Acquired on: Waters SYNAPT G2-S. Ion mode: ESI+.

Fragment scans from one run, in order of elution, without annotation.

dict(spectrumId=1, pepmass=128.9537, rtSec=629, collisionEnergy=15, peaks={105.0547: 38, 107.9290: 54, 111.0525: 100, 113.8758: 35})

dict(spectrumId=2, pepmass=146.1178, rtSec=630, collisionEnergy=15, peaks={103.9565: 51, 104.0568: 100})

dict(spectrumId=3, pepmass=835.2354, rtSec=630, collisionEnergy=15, peaks={128.9551: 10, 147.0647: 43, 150.0464: 13, 221.0830: 54, 221.0894: 15, 223.0814: 26, 266.9997: 34, 267.9948: 13, 268.9968: 11, 281.0501: 61, 282.0507: 24, 283.0490: 34, 284.0465: 18, 341.0171: 23, 342.0151: 18, 343.0172: 12, 355.0702: 54, 356.0686: 59, 357.0656: 100, 358.0674: 15, 431.0861: 12, 835.2376: 16})

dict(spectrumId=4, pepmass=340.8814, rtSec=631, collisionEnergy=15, peaks={104.1076: 3, 112.0870: 3, 128.9538: 100, 130.0510: 3, 132.0774: 6, 140.1381: 4, 157.0881: 6, 159.0496: 4, 176.1296: 3, 176.9637: 4, 198.9765: 6, 211.1222: 5, 234.9107: 4, 240.2250: 3, 240.2316: 9, 240.9766: 4, 260.0304: 3, 286.2165: 3, 325.9865: 7, 326.9620: 13, 326.9711: 4, 330.1633: 4})

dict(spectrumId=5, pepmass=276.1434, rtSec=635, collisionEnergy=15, peaks={103.0390: 2, 104.1071: 48, 128.9546: 2, 144.0985: 2, 144.1030: 2, 176.9914: 4, 221.0178: 100, 276.1434: 3})

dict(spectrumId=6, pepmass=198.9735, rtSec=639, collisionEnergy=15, peaks={120.9409: 83, 138.9517: 70, 140.9451: 70, 146.9677: 83, 184.0919: 100})

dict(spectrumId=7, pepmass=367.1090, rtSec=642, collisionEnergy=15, peaks={123.0416: 8, 144.1041: 10, 157.9991: 9, 170.0652: 10, 184.9427: 7, 197.0810: 12, 198.9905: 8, 203.0511: 9, 205.0582: 7, 241.1516: 44, 266.9884: 17, 280.1619: 8, 289.0239: 7, 289.0351: 10, 309.0314: 7, 324.1902: 27, 324.3214: 21, 326.9620: 23, 337.8652: 8, 352.1871: 21, 358.9988: 7, 367.1093: 100})

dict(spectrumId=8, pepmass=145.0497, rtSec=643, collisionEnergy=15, peaks={128.3013: 100})

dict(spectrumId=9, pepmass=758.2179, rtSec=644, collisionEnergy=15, peaks={147.0661: 18, 149.0449: 14, 207.0323: 24, 221.0844: 34, 222.0848: 9, 266.9987: 11, 281.0495: 100, 282.0506: 28, 299.0611: 10, 326.9648: 20, 341.0165: 60, 342.0168: 9, 343.0124: 9, 355.0668: 18, 415.0303: 10, 415.0383: 10, 429.0834: 13, 430.0864: 8, 503.1064: 17, 504.1063: 11, 505.0982: 8, 758.2117: 9})

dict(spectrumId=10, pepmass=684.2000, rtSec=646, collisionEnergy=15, peaks={147.0659: 8, 207.0325: 42, 208.0337: 10, 221.0848: 28, 222.0841: 6, 225.0412: 11, 266.9994: 26, 267.9978: 11, 281.0504: 26, 324.9875: 7, 341.0163: 100, 342.0190: 33, 343.0172: 15, 355.0701: 40, 356.0672: 16, 400.9828: 9, 402.9769: 6, 429.0869: 46, 430.0861: 22, 431.0831: 10, 487.7839: 6, 684.2001: 16})

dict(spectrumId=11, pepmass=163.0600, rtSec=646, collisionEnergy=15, peaks={118.0843: 100, 118.0882: 88, 121.0880: 99, 124.1098: 77, 149.1089: 65})

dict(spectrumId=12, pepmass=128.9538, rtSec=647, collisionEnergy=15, peaks={110.4961: 100})
